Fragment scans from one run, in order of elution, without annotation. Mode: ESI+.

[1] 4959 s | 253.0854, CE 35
msms <- data.frame(mz = c(128.9135, 150.9977, 169.1738, 175.0232, 179.0728, 195.0947, 197.1304, 207.0946, 211.0855, 217.1470, 224.1947, 225.1292, 235.1483, 238.1288),
  intensity = c(12, 100, 7, 5, 7, 8, 11, 6, 13, 10, 6, 36, 39, 22))

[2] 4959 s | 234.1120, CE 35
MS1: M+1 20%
msms <- data.frame(mz = c(133.0714, 151.0992, 160.9955, 165.0446, 167.1139, 177.0916, 192.1809, 193.0499, 202.1472, 203.1557, 204.1036, 206.0460, 216.1455, 219.1016),
  intensity = c(3, 1, 4, 2, 3, 1, 4, 12, 8, 1, 18, 73, 2, 100))

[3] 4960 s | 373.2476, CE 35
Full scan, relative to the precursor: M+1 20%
msms <- data.frame(mz = c(203.0269, 290.2601, 313.2994, 314.2754, 323.2834, 324.2732, 325.3319, 330.2411, 338.2762, 341.2679, 342.2702, 355.6505, 356.3294, 357.2516),
  intensity = c(36, 10, 30, 15, 9, 27, 9, 9, 9, 64, 23, 23, 100, 37))

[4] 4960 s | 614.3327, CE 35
msms <- data.frame(mz = c(361.2560, 385.3091, 411.2724, 412.2393, 441.3608, 501.5795, 539.7838, 541.5518, 568.3134, 569.4650, 581.8635, 595.5114, 596.3956, 599.4965),
  intensity = c(14, 14, 30, 26, 16, 17, 18, 15, 21, 16, 17, 100, 94, 17))

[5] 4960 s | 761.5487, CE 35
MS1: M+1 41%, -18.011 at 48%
msms <- data.frame(mz = c(503.4015, 518.7050, 519.4776, 533.4069, 586.6176, 591.2392, 593.6159, 686.9837, 690.6125, 725.5878, 727.6140, 731.6061, 743.4067, 744.3842),
  intensity = c(20, 13, 33, 13, 13, 16, 46, 18, 22, 26, 13, 17, 100, 28))

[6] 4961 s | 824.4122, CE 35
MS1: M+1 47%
msms <- data.frame(mz = c(548.4514, 641.5432, 659.3022, 676.6746, 677.4059, 679.7917, 694.6375, 695.5509, 713.3458, 749.4327, 788.4068, 805.7344, 806.5097, 807.3307),
  intensity = c(5, 6, 5, 7, 10, 4, 10, 8, 5, 6, 48, 31, 100, 9))

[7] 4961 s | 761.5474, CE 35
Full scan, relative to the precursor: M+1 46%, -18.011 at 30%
msms <- data.frame(mz = c(403.9670, 409.3134, 434.4638, 504.1862, 581.1646, 593.5767, 694.7847, 699.2328, 716.5936, 717.7678, 724.9307, 725.5380, 743.6786, 744.5778),
  intensity = c(12, 89, 15, 16, 17, 100, 15, 14, 14, 29, 11, 12, 84, 23))

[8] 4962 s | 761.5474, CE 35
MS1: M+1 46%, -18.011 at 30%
msms <- data.frame(mz = c(408.8893, 410.4373, 442.6741, 520.5826, 532.6322, 593.4694, 594.6700, 627.4533, 633.5709, 672.6455, 684.7964, 726.8295, 744.4752, 746.7722),
  intensity = c(27, 17, 12, 11, 12, 12, 24, 20, 11, 11, 10, 28, 100, 11))

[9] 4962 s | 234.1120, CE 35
msms <- data.frame(mz = c(151.1110, 161.0200, 165.1336, 167.0910, 177.1213, 190.0910, 192.0683, 193.0141, 194.1389, 202.1412, 204.0699, 206.0724, 216.1817, 219.0607),
  intensity = c(1, 4, 3, 4, 2, 1, 3, 13, 1, 8, 17, 70, 1, 100))

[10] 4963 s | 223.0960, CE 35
msms <- data.frame(mz = c(133.0542, 134.9812, 160.9754, 161.9871, 163.0701, 165.0250, 177.0056, 182.1098, 191.0338, 192.9933, 195.0688, 205.0690, 207.0113, 208.0065),
  intensity = c(2, 4, 3, 2, 6, 29, 10, 15, 31, 80, 100, 4, 15, 26))

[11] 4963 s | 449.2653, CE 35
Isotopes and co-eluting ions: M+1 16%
msms <- data.frame(mz = c(168.9855, 187.1084, 245.2379, 263.2281, 271.0851, 337.3212, 393.2291, 413.3221, 414.7866, 417.1123, 418.2014, 421.4744, 431.1065, 439.4635),
  intensity = c(7, 3, 5, 5, 3, 100, 2, 2, 2, 3, 2, 3, 47, 2))

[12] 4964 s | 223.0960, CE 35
msms <- data.frame(mz = c(133.0904, 135.1289, 159.0058, 163.1400, 165.0007, 177.1207, 182.0701, 191.0361, 192.1704, 193.0741, 195.0555, 205.0837, 206.9979, 208.0459),
  intensity = c(3, 4, 3, 7, 27, 8, 14, 31, 4, 73, 100, 6, 22, 24))

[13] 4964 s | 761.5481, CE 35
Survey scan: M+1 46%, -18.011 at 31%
msms <- data.frame(mz = c(409.3646, 410.3298, 481.4813, 503.4456, 519.2322, 520.5472, 584.4672, 621.5167, 630.5784, 715.9800, 723.3686, 730.7515, 744.5471, 745.4070),
  intensity = c(31, 21, 14, 21, 29, 16, 17, 20, 17, 19, 27, 22, 100, 37))

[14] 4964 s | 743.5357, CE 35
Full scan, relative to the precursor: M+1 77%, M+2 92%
msms <- data.frame(mz = c(393.3181, 407.4161, 411.3033, 425.3250, 445.2578, 449.3054, 463.4471, 467.3882, 481.3493, 501.3281, 699.6412, 725.0044, 725.6327, 726.6026),
  intensity = c(21, 25, 7, 7, 2, 100, 3, 70, 3, 5, 1, 3, 7, 2))

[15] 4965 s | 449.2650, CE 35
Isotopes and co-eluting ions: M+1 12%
msms <- data.frame(mz = c(168.9713, 186.9846, 245.2674, 263.2673, 271.0729, 337.2751, 375.1541, 403.1588, 405.2681, 414.8767, 417.3188, 421.2454, 430.5026, 431.2038),
  intensity = c(8, 3, 4, 6, 4, 100, 2, 2, 2, 2, 3, 2, 10, 41))

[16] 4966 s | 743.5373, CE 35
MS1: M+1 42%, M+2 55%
msms <- data.frame(mz = c(377.1583, 393.4065, 407.3892, 411.2935, 425.3369, 445.4599, 449.3327, 463.2839, 467.3922, 481.4143, 501.2850, 502.3630, 725.4616, 726.6345),
  intensity = c(2, 20, 19, 6, 6, 2, 100, 3, 62, 4, 4, 1, 11, 3))

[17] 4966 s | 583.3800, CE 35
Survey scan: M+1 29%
msms <- data.frame(mz = c(497.4112, 515.3813, 565.3947),
  intensity = c(11, 100, 3))

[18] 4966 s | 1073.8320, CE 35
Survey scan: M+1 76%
msms <- data.frame(mz = c(475.4929, 711.5880, 725.4108, 771.9263, 781.5436, 847.1382, 884.4849, 901.5807, 911.6276, 917.7921, 940.9777, 1029.6422, 1055.3834, 1056.0652),
  intensity = c(35, 30, 36, 31, 50, 67, 34, 35, 45, 51, 49, 34, 100, 54))

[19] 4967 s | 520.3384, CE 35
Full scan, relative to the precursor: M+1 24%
msms <- data.frame(mz = c(184.0211, 337.3253, 502.4665),
  intensity = c(61, 3, 100))

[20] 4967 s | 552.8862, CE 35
msms <- data.frame(mz = c(376.2698, 403.3572, 404.2570, 405.2531, 422.9513, 461.7146, 469.9481, 495.5341, 496.3921, 520.4662, 534.4813, 535.4178, 537.2169, 543.3333),
  intensity = c(27, 14, 20, 100, 17, 15, 14, 15, 24, 35, 73, 70, 15, 17))

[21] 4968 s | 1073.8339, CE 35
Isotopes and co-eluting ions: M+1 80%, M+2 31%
msms <- data.frame(mz = c(453.0646, 500.2355, 557.4388, 625.2047, 711.5001, 730.4745, 812.1226, 824.6227, 987.4041, 1012.4084, 1013.8171, 1037.2595, 1055.6970, 1058.5835),
  intensity = c(42, 23, 25, 88, 100, 40, 27, 50, 69, 39, 34, 45, 24, 28))

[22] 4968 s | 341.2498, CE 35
msms <- data.frame(mz = c(135.0766, 149.1020, 217.1747, 229.1385, 231.2296, 247.2437, 281.1915, 282.2265, 296.2551, 299.2285, 312.2177, 313.2602, 323.2295, 324.2523),
  intensity = c(5, 3, 3, 3, 3, 5, 6, 13, 11, 3, 11, 5, 100, 56))

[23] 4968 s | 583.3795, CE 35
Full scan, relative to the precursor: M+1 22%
msms <- data.frame(mz = c(497.3962, 515.3906, 564.5365, 565.4667),
  intensity = c(11, 100, 2, 2))

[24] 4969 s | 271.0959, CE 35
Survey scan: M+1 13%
msms <- data.frame(mz = c(203.0193),
  intensity = c(100))

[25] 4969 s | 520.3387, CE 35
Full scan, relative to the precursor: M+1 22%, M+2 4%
msms <- data.frame(mz = c(184.0971, 337.3384, 502.4543),
  intensity = c(51, 4, 100))

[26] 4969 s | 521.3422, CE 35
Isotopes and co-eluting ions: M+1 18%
msms <- data.frame(mz = c(184.0146, 185.0962, 337.3871, 477.3995, 489.1199, 493.5276, 502.4547, 503.4449, 504.7172),
  intensity = c(78, 11, 1, 2, 1, 2, 94, 100, 1))

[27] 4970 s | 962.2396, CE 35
msms <- data.frame(mz = c(521.4769, 649.6080, 670.4616, 707.9726, 715.2573, 750.4810, 841.3864, 877.6071, 890.4047, 917.5210, 925.7811, 929.7238, 943.6862, 944.7505),
  intensity = c(40, 17, 16, 23, 16, 17, 39, 17, 18, 46, 19, 17, 100, 24))

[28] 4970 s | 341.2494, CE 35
msms <- data.frame(mz = c(121.1181, 135.0619, 229.0872, 231.2161, 247.2596, 281.2716, 282.2761, 296.2980, 298.2631, 299.3146, 312.2466, 313.2872, 323.2647, 324.2608),
  intensity = c(3, 5, 3, 3, 4, 7, 17, 12, 3, 4, 16, 6, 100, 63))

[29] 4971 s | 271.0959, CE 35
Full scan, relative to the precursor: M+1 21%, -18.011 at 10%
msms <- data.frame(mz = c(202.9831),
  intensity = c(100))

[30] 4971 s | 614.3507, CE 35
msms <- data.frame(mz = c(273.2877, 411.0500, 501.4661, 527.8165, 553.5799, 577.6990, 581.8015, 582.6275, 583.5242, 585.2653, 595.5179, 596.4942, 597.5024, 605.1247),
  intensity = c(17, 17, 16, 15, 25, 28, 16, 35, 26, 35, 99, 100, 26, 49))

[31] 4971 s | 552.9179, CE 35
msms <- data.frame(mz = c(270.1337, 374.0233, 376.2115, 403.3860, 404.2953, 405.3315, 406.1995, 439.4191, 464.9007, 516.3090, 520.9825, 530.8088, 534.3739, 535.3907),
  intensity = c(14, 14, 14, 22, 24, 100, 17, 24, 13, 22, 16, 16, 96, 42))

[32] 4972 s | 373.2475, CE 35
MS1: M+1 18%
msms <- data.frame(mz = c(203.0573, 204.0708, 291.3149, 313.3347, 314.2518, 315.2432, 324.2554, 325.2781, 331.2649, 339.2195, 342.2818, 343.3678, 357.3048, 358.3253),
  intensity = c(15, 20, 8, 8, 25, 16, 10, 25, 9, 11, 58, 22, 100, 44))

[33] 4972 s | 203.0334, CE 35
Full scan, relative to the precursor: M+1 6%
msms <- data.frame(mz = c(131.0365, 133.0896, 147.0652, 159.0377, 161.1998, 162.1936, 174.9475, 184.9995, 188.0246),
  intensity = c(13, 1, 30, 22, 2, 1, 100, 4, 2))

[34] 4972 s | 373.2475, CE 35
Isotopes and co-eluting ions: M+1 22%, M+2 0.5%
msms <- data.frame(mz = c(203.0938, 204.0762, 291.3451, 313.2495, 314.2510, 315.2729, 324.3764, 325.3013, 331.2709, 339.3051, 342.3001, 343.3091, 357.3314, 358.2657),
  intensity = c(16, 17, 9, 7, 26, 10, 10, 22, 10, 10, 61, 12, 100, 24))

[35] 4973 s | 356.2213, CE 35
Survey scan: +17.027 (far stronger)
msms <- data.frame(mz = c(200.0884, 214.1041, 218.1194, 226.2075, 240.1750, 258.1894, 296.1879, 298.3551, 314.2901, 324.2376, 326.2945, 337.2716, 338.3239, 341.3720),
  intensity = c(6, 8, 6, 5, 5, 5, 20, 5, 7, 100, 8, 8, 28, 6))

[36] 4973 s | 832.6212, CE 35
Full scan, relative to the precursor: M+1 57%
msms <- data.frame(mz = c(337.3721, 403.2954, 419.3677, 437.4505, 478.4510, 496.4437, 814.6339),
  intensity = c(3, 1, 17, 1, 2, 100, 3))

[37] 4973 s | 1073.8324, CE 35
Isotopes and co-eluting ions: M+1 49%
msms <- data.frame(mz = c(454.3896, 574.3562, 713.3002, 770.2465, 798.4349, 905.5183, 928.2095, 996.4075, 1013.0151, 1014.7054, 1048.1570, 1050.5925, 1056.5603, 1057.1821),
  intensity = c(25, 12, 12, 15, 19, 13, 16, 19, 13, 11, 14, 36, 100, 37))

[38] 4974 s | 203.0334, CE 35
msms <- data.frame(mz = c(121.1273, 130.9632, 146.9681, 159.0530, 161.0253, 162.1125, 174.9545, 185.0363, 188.0522),
  intensity = c(1, 14, 31, 22, 2, 3, 100, 5, 3))

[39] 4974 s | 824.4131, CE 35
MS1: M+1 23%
msms <- data.frame(mz = c(329.1870, 481.4175, 499.3797, 513.3759, 556.3561, 610.3461, 644.6718, 659.5109, 677.3271, 694.4622, 713.5807, 749.5587, 788.3473, 806.3387),
  intensity = c(2, 5, 2, 3, 2, 2, 3, 8, 3, 2, 6, 4, 20, 100))

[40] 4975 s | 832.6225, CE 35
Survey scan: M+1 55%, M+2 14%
msms <- data.frame(mz = c(337.3986, 419.4186, 437.2164, 478.4648, 496.5435, 814.7357),
  intensity = c(5, 18, 1, 2, 100, 4))

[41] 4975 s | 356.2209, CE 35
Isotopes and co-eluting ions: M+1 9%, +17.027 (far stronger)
msms <- data.frame(mz = c(214.1020, 218.1149, 226.1292, 240.1458, 282.2236, 296.2524, 306.3035, 314.3177, 324.2338, 326.2853, 328.3346, 337.2402, 338.3171, 341.2842),
  intensity = c(9, 6, 6, 6, 6, 20, 5, 9, 100, 8, 18, 6, 27, 8))

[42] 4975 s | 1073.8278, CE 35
msms <- data.frame(mz = c(658.1982, 798.3391, 859.9862, 898.8538, 927.2987, 968.4836, 969.4507, 1014.7295, 1028.6123, 1031.3837, 1038.7642, 1056.5413, 1058.9178, 1060.4070),
  intensity = c(52, 52, 88, 73, 77, 50, 67, 100, 65, 52, 63, 73, 58, 57))

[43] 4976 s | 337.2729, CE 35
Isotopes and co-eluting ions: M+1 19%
msms <- data.frame(mz = c(107.0057, 109.0244, 119.0285, 120.9964, 133.1154, 135.1205, 147.1225, 149.1547, 161.0674, 163.1694, 175.1744, 245.2866, 263.3121, 319.2972),
  intensity = c(39, 50, 41, 68, 49, 36, 44, 50, 52, 47, 54, 80, 100, 54))

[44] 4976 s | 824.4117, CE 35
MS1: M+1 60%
msms <- data.frame(mz = c(274.2334, 329.2238, 481.5008, 513.3395, 556.5530, 659.4406, 677.3154, 695.3364, 713.4920, 731.6260, 788.4384, 789.5334, 806.4358, 807.4571),
  intensity = c(3, 4, 4, 4, 3, 5, 4, 3, 5, 5, 28, 8, 100, 32))

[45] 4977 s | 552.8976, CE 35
msms <- data.frame(mz = c(379.3525, 386.7488, 393.2718, 403.2264, 404.2805, 405.2754, 424.4927, 477.3156, 493.2416, 496.2481, 524.3082, 534.1424, 534.7995, 535.4874),
  intensity = c(14, 10, 10, 16, 13, 100, 13, 14, 23, 12, 10, 41, 26, 30))

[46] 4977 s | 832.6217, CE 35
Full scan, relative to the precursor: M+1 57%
msms <- data.frame(mz = c(337.3256, 419.3553, 420.4431, 437.4171, 478.4875, 496.4350, 497.4455, 814.7350),
  intensity = c(5, 14, 4, 2, 2, 100, 26, 2))

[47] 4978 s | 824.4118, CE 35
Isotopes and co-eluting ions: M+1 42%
msms <- data.frame(mz = c(273.9492, 329.2325, 481.3567, 641.5505, 644.3696, 659.4736, 677.4352, 713.4953, 731.3742, 749.4393, 788.3831, 789.4865, 806.3661, 807.5815),
  intensity = c(4, 4, 5, 2, 2, 5, 4, 7, 4, 3, 24, 4, 100, 15))

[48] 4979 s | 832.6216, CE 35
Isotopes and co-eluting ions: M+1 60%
msms <- data.frame(mz = c(337.3054, 419.3896, 420.4255, 437.4070, 478.4310, 496.4734, 497.5278, 814.7491, 815.6896),
  intensity = c(4, 15, 4, 1, 2, 100, 22, 1, 1))

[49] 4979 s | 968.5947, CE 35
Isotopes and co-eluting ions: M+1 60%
msms <- data.frame(mz = c(499.3058, 587.3425, 664.6499, 803.5774, 821.7548, 830.2776, 857.8599, 867.4841, 905.4650, 924.7438, 936.3521, 949.9184, 951.1404, 958.6907),
  intensity = c(36, 38, 37, 38, 54, 50, 43, 62, 35, 36, 51, 69, 100, 56))

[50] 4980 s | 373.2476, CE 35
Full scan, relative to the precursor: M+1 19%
msms <- data.frame(mz = c(203.0107, 282.2927, 290.2455, 295.2030, 302.3612, 313.2770, 314.3058, 323.2501, 324.3290, 330.2488, 338.3064, 341.2636, 345.2766, 356.2977),
  intensity = c(33, 5, 11, 6, 5, 25, 5, 10, 27, 7, 10, 60, 6, 100))

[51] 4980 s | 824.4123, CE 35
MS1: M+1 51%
msms <- data.frame(mz = c(274.2609, 329.1650, 482.4355, 660.4263, 678.2629, 714.4869, 732.4356, 745.6032, 750.3810, 789.4300, 790.4501, 806.8565, 807.4679, 808.3929),
  intensity = c(3, 4, 3, 4, 5, 8, 3, 3, 4, 25, 5, 9, 100, 16))

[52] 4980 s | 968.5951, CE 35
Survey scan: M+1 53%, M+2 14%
msms <- data.frame(mz = c(520.7521, 603.5142, 686.7842, 721.6534, 777.4533, 821.6084, 839.3646, 877.1597, 883.5302, 908.2130, 924.7056, 936.5526, 949.7066, 950.5453),
  intensity = c(34, 74, 31, 44, 62, 100, 64, 50, 33, 38, 73, 31, 37, 45))

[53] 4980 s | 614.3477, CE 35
msms <- data.frame(mz = c(341.2224, 427.8645, 455.0396, 467.4301, 469.3315, 553.6669, 571.8550, 572.6524, 577.9431, 581.7684, 582.5140, 585.4250, 595.5535, 596.4956),
  intensity = c(13, 14, 19, 14, 12, 20, 19, 15, 16, 22, 18, 15, 100, 56))

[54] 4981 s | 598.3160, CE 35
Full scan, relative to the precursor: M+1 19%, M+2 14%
msms <- data.frame(mz = c(182.0592, 185.0099, 202.9971, 244.0394, 262.0697, 279.7280, 337.1935, 438.8406, 502.4467, 538.8975, 580.3754),
  intensity = c(6, 7, 2, 5, 100, 2, 3, 7, 3, 1, 28))

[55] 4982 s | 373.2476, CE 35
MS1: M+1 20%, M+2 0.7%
msms <- data.frame(mz = c(203.0551, 220.0865, 290.2199, 295.2189, 313.2635, 314.3412, 323.2720, 324.2482, 330.2101, 338.3062, 341.2895, 345.3397, 355.2562, 356.3045),
  intensity = c(28, 5, 8, 6, 27, 6, 9, 23, 8, 11, 60, 7, 11, 100))

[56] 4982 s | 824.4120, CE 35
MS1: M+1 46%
msms <- data.frame(mz = c(274.0882, 330.3342, 482.5419, 514.4225, 516.5574, 642.4844, 660.4205, 678.4138, 714.4315, 732.4008, 750.5113, 789.4167, 807.4228, 808.4698),
  intensity = c(2, 2, 2, 2, 2, 2, 6, 3, 7, 3, 3, 25, 100, 6))

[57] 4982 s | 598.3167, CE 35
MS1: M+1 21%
msms <- data.frame(mz = c(182.0421, 184.9431, 202.9169, 244.0921, 262.0451, 279.7740, 335.1157, 337.3821, 438.6732, 439.3594, 502.4608, 579.7845, 580.4691),
  intensity = c(8, 6, 4, 7, 100, 2, 1, 4, 7, 3, 4, 4, 26))

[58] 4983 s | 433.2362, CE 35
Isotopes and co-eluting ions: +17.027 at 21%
msms <- data.frame(mz = c(245.1833, 283.0756, 314.2340, 321.2327, 335.2804, 349.1685, 373.3126, 375.3163, 401.4562, 402.2821, 403.2886, 405.3044, 415.3543, 418.3464),
  intensity = c(15, 16, 18, 30, 29, 26, 14, 21, 17, 51, 100, 39, 12, 39))

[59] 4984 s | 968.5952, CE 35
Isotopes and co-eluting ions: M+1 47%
msms <- data.frame(mz = c(460.5432, 520.5032, 618.2110, 694.8277, 791.0569, 822.7271, 834.7491, 840.5744, 841.9944, 877.8745, 909.4585, 922.4566, 951.1133, 952.0237),
  intensity = c(44, 41, 48, 87, 64, 61, 42, 68, 42, 88, 50, 81, 100, 97))

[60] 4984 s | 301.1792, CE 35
msms <- data.frame(mz = c(188.0620, 189.1193, 202.1036, 216.0909, 241.1812, 245.1156, 259.1623, 269.1152, 272.2305, 273.1694, 282.2208, 283.2731, 284.1720, 286.2128),
  intensity = c(95, 45, 40, 25, 100, 23, 29, 28, 50, 39, 31, 56, 22, 86))

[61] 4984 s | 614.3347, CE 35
msms <- data.frame(mz = c(453.4235, 455.1378, 481.4475, 515.1470, 553.8968, 555.7688, 564.7234, 567.5825, 570.6852, 571.7435, 577.3937, 578.4994, 595.5076, 596.4860),
  intensity = c(23, 49, 24, 18, 64, 28, 19, 22, 31, 43, 16, 18, 100, 61))

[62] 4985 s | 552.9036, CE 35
msms <- data.frame(mz = c(284.2882, 350.2740, 358.3521, 403.3802, 404.2977, 405.2155, 491.9124, 492.8616, 493.7764, 507.5692, 520.5369, 534.4756, 536.3308, 538.5859),
  intensity = c(14, 14, 17, 17, 18, 87, 28, 14, 14, 16, 23, 100, 18, 17))

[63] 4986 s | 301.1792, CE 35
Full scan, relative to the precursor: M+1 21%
msms <- data.frame(mz = c(187.9164, 189.1257, 202.1140, 216.1542, 230.1747, 241.0783, 245.1636, 259.2435, 269.2817, 270.2257, 272.3004, 273.2429, 283.1248, 286.1236),
  intensity = c(25, 16, 10, 7, 6, 100, 17, 18, 8, 6, 16, 13, 21, 30))

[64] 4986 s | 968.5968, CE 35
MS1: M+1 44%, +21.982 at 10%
msms <- data.frame(mz = c(464.4332, 569.6091, 615.2141, 661.4045, 691.6169, 719.0828, 799.3063, 807.5734, 815.6017, 817.0949, 905.3184, 907.8710, 909.7623, 951.1450),
  intensity = c(25, 19, 23, 18, 20, 25, 28, 21, 28, 38, 25, 19, 36, 100))

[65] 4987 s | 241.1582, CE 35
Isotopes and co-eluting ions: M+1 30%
msms <- data.frame(mz = c(85.0416, 91.0356, 105.0734, 112.9889, 114.9751, 128.0054, 129.0027, 130.9734, 142.9798, 155.0521, 157.0177, 170.0546, 171.0022, 185.0211),
  intensity = c(15, 25, 17, 59, 17, 32, 77, 18, 61, 18, 58, 13, 100, 17))

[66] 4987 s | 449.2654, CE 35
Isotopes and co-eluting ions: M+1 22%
msms <- data.frame(mz = c(168.9894, 186.9187, 263.2389, 279.8116, 300.1905, 337.2990, 338.3292, 369.7451, 391.3304, 408.3269, 422.4022, 431.1963, 432.3198, 441.3845),
  intensity = c(10, 4, 8, 9, 25, 100, 41, 3, 3, 4, 5, 40, 23, 4))

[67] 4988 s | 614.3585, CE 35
msms <- data.frame(mz = c(425.0682, 484.2589, 553.6149, 557.3490, 558.4313, 567.6638, 568.4575, 571.6945, 572.6116, 581.3244, 582.3687, 595.4699, 596.3958, 597.4958),
  intensity = c(29, 31, 38, 27, 31, 59, 38, 56, 34, 33, 35, 92, 100, 28))

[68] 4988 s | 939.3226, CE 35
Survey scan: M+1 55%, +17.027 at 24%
msms <- data.frame(mz = c(584.2642, 743.2896, 744.3300, 770.6747, 772.3754, 773.2924, 775.0712, 809.6611, 818.6984, 864.2631, 902.3804, 914.4097, 920.7704, 921.5856),
  intensity = c(43, 38, 69, 61, 44, 39, 50, 45, 38, 37, 74, 43, 96, 100))

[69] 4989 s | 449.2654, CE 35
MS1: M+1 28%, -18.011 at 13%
msms <- data.frame(mz = c(169.0449, 245.1287, 263.2960, 279.7553, 290.3221, 300.2813, 337.3237, 338.3743, 391.3337, 418.9050, 422.3001, 431.1873, 432.2199, 440.6557),
  intensity = c(12, 8, 7, 5, 4, 21, 100, 41, 4, 7, 4, 49, 24, 4))

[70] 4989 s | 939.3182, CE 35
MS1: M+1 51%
msms <- data.frame(mz = c(631.5823, 680.4395, 743.2234, 809.4222, 810.7606, 818.5125, 850.2128, 863.2540, 874.7870, 893.3140, 894.7501, 920.2314, 921.0159, 921.7208),
  intensity = c(72, 56, 77, 73, 45, 49, 58, 55, 65, 48, 42, 100, 99, 65))

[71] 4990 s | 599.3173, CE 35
msms <- data.frame(mz = c(182.0999, 184.9217, 203.0364, 244.1204, 262.0381, 263.1824, 279.9304, 337.4061, 439.1329, 439.8500, 502.5052, 503.5414, 580.4797, 581.4858),
  intensity = c(7, 8, 3, 6, 100, 9, 6, 2, 14, 9, 2, 1, 20, 10))

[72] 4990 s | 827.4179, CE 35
msms <- data.frame(mz = c(329.3978, 482.5801, 515.5857, 643.3725, 661.5703, 679.4002, 697.2260, 715.4764, 746.4070, 789.6832, 790.4332, 791.5877, 808.3869, 809.4405),
  intensity = c(3, 3, 3, 4, 6, 5, 3, 8, 3, 3, 26, 9, 100, 29))

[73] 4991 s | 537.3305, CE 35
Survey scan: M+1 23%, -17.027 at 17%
msms <- data.frame(mz = c(213.1773, 257.2733, 281.2738, 325.3419, 390.2832, 408.3197, 410.4429, 491.2958, 493.4786, 501.3847, 502.3952, 518.7414, 519.4236, 520.4386),
  intensity = c(10, 9, 5, 17, 7, 90, 48, 7, 100, 54, 20, 6, 44, 25))

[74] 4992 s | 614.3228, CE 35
msms <- data.frame(mz = c(286.9558, 349.0238, 371.3423, 413.0768, 512.9228, 540.3222, 548.9547, 553.4766, 568.2751, 571.5878, 578.1935, 595.4982, 596.3152, 597.3085),
  intensity = c(25, 22, 20, 35, 28, 32, 52, 73, 32, 30, 26, 100, 88, 39))

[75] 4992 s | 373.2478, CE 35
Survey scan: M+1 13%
msms <- data.frame(mz = c(203.0853, 290.2497, 313.2627, 314.3080, 323.2336, 324.2791, 325.2762, 330.2598, 338.2710, 341.2668, 342.3206, 345.3322, 356.3189, 357.2995),
  intensity = c(32, 9, 25, 15, 9, 25, 7, 7, 9, 60, 17, 7, 100, 31))

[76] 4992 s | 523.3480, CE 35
msms <- data.frame(mz = c(184.0759, 185.0307, 186.1153, 187.1070, 364.2501, 367.3181, 387.3905, 463.4818, 477.4193, 503.8376, 504.5538, 505.4143, 506.2669, 514.5578),
  intensity = c(24, 17, 14, 3, 2, 2, 3, 2, 2, 10, 78, 100, 6, 2))

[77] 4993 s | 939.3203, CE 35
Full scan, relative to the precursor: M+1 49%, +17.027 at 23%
msms <- data.frame(mz = c(491.4062, 521.2027, 583.3675, 676.5545, 744.4523, 767.1752, 783.4194, 801.2211, 811.1414, 896.0308, 903.6501, 920.9861, 921.7209, 922.6987),
  intensity = c(23, 23, 28, 22, 49, 22, 44, 61, 39, 25, 56, 42, 100, 34))

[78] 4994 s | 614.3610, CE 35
msms <- data.frame(mz = c(351.1372, 483.0944, 484.7015, 508.1309, 553.6810, 564.5952, 566.3936, 567.3333, 568.5332, 571.6976, 572.5134, 595.3929, 596.3976, 597.3851),
  intensity = c(28, 30, 16, 36, 49, 17, 21, 26, 34, 19, 27, 100, 89, 17))

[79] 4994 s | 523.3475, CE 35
msms <- data.frame(mz = c(184.0586, 185.0723, 186.0454, 186.9920, 389.2222, 445.3664, 464.4771, 502.6140, 503.7493, 504.4364, 505.4172),
  intensity = c(30, 14, 11, 2, 1, 2, 1, 3, 9, 100, 69))

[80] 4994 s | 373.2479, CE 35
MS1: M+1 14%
msms <- data.frame(mz = c(203.0383, 290.2158, 313.2578, 314.2820, 323.3897, 324.2961, 325.3126, 338.2451, 341.2737, 342.3148, 345.3835, 355.4219, 356.3374, 357.2914),
  intensity = c(32, 9, 22, 14, 8, 22, 8, 8, 58, 18, 7, 13, 100, 31))

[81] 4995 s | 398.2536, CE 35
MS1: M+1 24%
msms <- data.frame(mz = c(140.9441, 144.9867, 243.1806, 261.2738, 279.1538, 302.3474, 303.0755, 320.9095, 338.1184, 352.1630, 357.1723, 361.1776, 367.2100, 379.3909),
  intensity = c(9, 8, 53, 78, 24, 49, 100, 56, 7, 13, 10, 14, 7, 68))

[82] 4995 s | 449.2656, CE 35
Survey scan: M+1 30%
msms <- data.frame(mz = c(168.9544, 186.9112, 245.2324, 263.2308, 319.1920, 337.3238, 375.2521, 388.2766, 389.1653, 403.4845, 418.1242, 419.2205, 431.1190),
  intensity = c(9, 2, 5, 7, 1, 100, 1, 1, 1, 1, 2, 1, 40))

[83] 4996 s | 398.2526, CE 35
msms <- data.frame(mz = c(144.9844, 215.0840, 239.1678, 243.1592, 261.1991, 279.0989, 301.8265, 303.0944, 320.3344, 321.1090, 337.1710, 357.0401, 368.4255, 370.3163),
  intensity = c(6, 6, 8, 43, 67, 18, 9, 100, 11, 32, 8, 9, 6, 6))

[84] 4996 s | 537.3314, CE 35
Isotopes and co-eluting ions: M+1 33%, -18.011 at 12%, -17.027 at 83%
msms <- data.frame(mz = c(257.2451, 291.1721, 325.2155, 378.2643, 408.3511, 410.4767, 491.4420, 492.8138, 493.4907, 501.4599, 502.4295, 518.4359, 519.3820, 520.4999),
  intensity = c(7, 6, 24, 6, 95, 47, 8, 16, 100, 80, 29, 10, 73, 22))

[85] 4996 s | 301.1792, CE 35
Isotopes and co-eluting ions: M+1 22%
msms <- data.frame(mz = c(122.0785, 179.1620, 190.1881, 207.1268, 218.1184, 241.0669, 242.1862, 256.2255, 258.2061, 260.2631, 273.1590, 274.2395, 283.6935, 285.1155),
  intensity = c(20, 15, 18, 18, 33, 23, 59, 26, 15, 18, 28, 98, 46, 100))

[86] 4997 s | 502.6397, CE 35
msms <- data.frame(mz = c(162.9813, 181.0401, 289.2122, 319.3618, 320.2937, 334.2107, 335.3788, 400.6908, 443.2734, 444.3595, 459.3127, 470.3704, 484.3860, 485.5123),
  intensity = c(5, 4, 3, 2, 2, 7, 4, 1, 100, 72, 1, 2, 12, 4))

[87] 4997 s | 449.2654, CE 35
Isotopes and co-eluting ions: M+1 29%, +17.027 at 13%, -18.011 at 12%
msms <- data.frame(mz = c(169.0102, 186.9938, 245.1970, 263.3040, 337.3203, 383.7015, 391.2872, 430.6910, 431.3411),
  intensity = c(8, 3, 5, 8, 100, 1, 1, 11, 34))

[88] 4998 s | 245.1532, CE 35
msms <- data.frame(mz = c(90.9913, 105.0261, 118.9725, 129.0567, 131.1072, 133.1363, 143.1119, 145.1157, 147.0872, 157.0493, 161.1034, 175.1207, 203.0977, 217.1849),
  intensity = c(22, 33, 43, 27, 22, 48, 24, 24, 31, 25, 86, 42, 42, 100))

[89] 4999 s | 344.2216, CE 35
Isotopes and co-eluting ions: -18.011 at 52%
msms <- data.frame(mz = c(132.0247, 158.0177, 172.1268, 182.0094, 200.0376, 242.2467, 256.2240, 260.1149, 266.2564, 284.1964, 302.2763, 315.7836, 325.2770, 326.2668),
  intensity = c(2, 7, 10, 3, 6, 2, 5, 8, 9, 100, 24, 2, 12, 13))

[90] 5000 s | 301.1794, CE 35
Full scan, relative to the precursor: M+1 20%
msms <- data.frame(mz = c(149.1046, 159.0353, 173.0499, 175.0579, 191.1250, 218.1316, 225.1536, 243.1342, 261.2805, 274.2808, 275.3244, 284.2867, 285.2101, 286.1483),
  intensity = c(21, 18, 17, 22, 18, 23, 26, 100, 56, 65, 24, 56, 71, 29))

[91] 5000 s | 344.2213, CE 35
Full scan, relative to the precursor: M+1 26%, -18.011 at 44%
msms <- data.frame(mz = c(132.0064, 158.0665, 172.0130, 182.1947, 200.1950, 242.1677, 256.2473, 260.1166, 266.2693, 284.2350, 302.1959, 316.3937, 325.2583, 326.2884),
  intensity = c(2, 5, 9, 2, 4, 3, 4, 8, 8, 100, 30, 3, 15, 16))

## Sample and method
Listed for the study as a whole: Petroselinum crispum, blank sample
Mass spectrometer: LTQ-FT (Thermo Fisher Scientific)
Sample: tissue: root; treatment: cultivation shelf grown; organism: Petroselinum crispum
Project: LC-MS analysis of parsley
Accession: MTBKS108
